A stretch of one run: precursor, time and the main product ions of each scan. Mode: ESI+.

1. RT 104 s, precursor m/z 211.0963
BIG PEAKS (40-100%): m/z 168.0651
MID-SIZE PEAKS (10-40%): m/z 110.0727, 169.0695, 183.0935, 196.0601
SMALL PEAKS (0-10%): m/z 70.0659, 83.0597, 93.0465, 99.0485, 112.0739, 135.0171, 141.1055, 144.0355, 154.0675, 156.0727, 164.0717, 184.0927, 197.1054

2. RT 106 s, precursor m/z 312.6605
BIG PEAKS (40-100%): m/z 213.1214
MID-SIZE PEAKS (10-40%): m/z 98.0614, 110.0699, 116.0697, 169.1329, 235.1098
SMALL PEAKS (0-10%): m/z 143.0427, 151.1243, 156.0792, 167.0652, 170.0526, 183.1541, 207.1301, 214.1253, 218.0303, 228.1257, 264.1361, 273.2045

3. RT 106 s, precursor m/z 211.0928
BIG PEAKS (40-100%): m/z 110.0728, 168.0672, 183.0921, 196.0611
MID-SIZE PEAKS (10-40%): m/z 177.0553, 184.0941, 197.0702
SMALL PEAKS (0-10%): m/z 81.0477, 83.0617, 95.0477, 117.0537, 118.0280, 142.0559, 164.0554, 166.0661, 169.0702, 182.0860, 195.9291

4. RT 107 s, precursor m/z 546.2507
BIG PEAKS (40-100%): m/z 185.0924, 235.0900, 332.1445
MID-SIZE PEAKS (10-40%): m/z 142.0852, 157.0975, 187.1097, 188.1118, 203.1004, 215.1371, 217.0807, 230.1165, 236.1010, 314.1346, 333.1490
SMALL PEAKS (0-10%): m/z 148.0633, 169.0898, 296.1284, 348.1857

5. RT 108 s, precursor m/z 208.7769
BIG PEAKS (40-100%): m/z 168.0679, 196.0634
MID-SIZE PEAKS (10-40%): m/z 110.0734, 182.0800, 183.0952
SMALL PEAKS (0-10%): m/z 70.0656, 82.0491, 84.0821, 84.9611, 118.0695, 136.0484, 141.0553, 145.0776, 152.0694, 157.0855, 163.0364, 193.0755, 194.1132

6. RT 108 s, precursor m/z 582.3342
BIG PEAKS (40-100%): m/z 129.1034, 215.1385, 240.1251
MID-SIZE PEAKS (10-40%): m/z 130.1077, 169.1372, 222.1234, 325.2198, 343.2311, 344.2379, 351.1644, 368.1901, 465.2500, 564.3220
SMALL PEAKS (0-10%): m/z 84.0721, 216.1448, 225.1205, 257.1535, 369.1918

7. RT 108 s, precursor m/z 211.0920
BIG PEAKS (40-100%): m/z 168.0687, 183.0909
MID-SIZE PEAKS (10-40%): m/z 110.0730, 169.0705, 184.0942, 196.0676
SMALL PEAKS (0-10%): m/z 84.0821, 86.0928, 93.0526, 166.0616, 167.0598, 182.0816, 192.0746, 197.0634, 207.1209

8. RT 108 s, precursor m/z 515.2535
BIG PEAKS (40-100%): m/z 302.1331
MID-SIZE PEAKS (10-40%): m/z 155.0839, 186.1192, 303.1330
SMALL PEAKS (0-10%): m/z 70.0639, 86.0928, 116.0765, 127.0937, 141.1038, 210.0667, 214.1221, 255.0681, 256.1346, 284.1078, 285.1208, 289.1712, 309.0330, 461.0723

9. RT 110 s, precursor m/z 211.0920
BIG PEAKS (40-100%): m/z 168.0683, 196.0640
MID-SIZE PEAKS (10-40%): m/z 169.0711, 183.0909, 197.0664
SMALL PEAKS (0-10%): m/z 110.0689, 167.0627, 181.0754, 182.0824, 184.0927

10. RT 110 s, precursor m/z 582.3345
BIG PEAKS (40-100%): m/z 129.1012, 215.1370, 240.1315
MID-SIZE PEAKS (10-40%): m/z 130.0966, 180.0740, 195.0788, 216.1399, 239.1572, 254.1523, 295.0863, 343.2298, 351.1612, 368.1938, 465.2458, 466.2459
SMALL PEAKS (0-10%): m/z 84.0859, 85.0844, 167.0767

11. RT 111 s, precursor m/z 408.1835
BIG PEAKS (40-100%): m/z 245.1137
MID-SIZE PEAKS (10-40%): m/z 70.0688, 136.0763, 148.0614, 246.1217
SMALL PEAKS (0-10%): m/z 107.0569, 110.0786, 119.0479, 130.0494, 181.1036, 185.0911, 199.1058, 207.1022, 218.0299, 233.1165, 309.1670, 313.1923, 408.1818

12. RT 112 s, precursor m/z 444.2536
BIG PEAKS (40-100%): m/z 230.1140, 244.1302
MID-SIZE PEAKS (10-40%): m/z 86.0981, 130.0514, 147.0772, 173.1303, 213.0896, 227.1020, 245.1347
SMALL PEAKS (0-10%): m/z 70.0667, 133.0614, 155.0824, 185.1581, 231.1177

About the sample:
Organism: Pseudomonas aeruginosa
Mass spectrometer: microTOF LC
Study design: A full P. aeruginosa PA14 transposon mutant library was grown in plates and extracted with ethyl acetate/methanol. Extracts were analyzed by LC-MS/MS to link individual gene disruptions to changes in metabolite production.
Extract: ethyl acetate/methanol
Genotype: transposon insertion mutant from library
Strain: PA14
Title: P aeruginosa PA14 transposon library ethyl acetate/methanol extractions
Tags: proteomics
MassIVE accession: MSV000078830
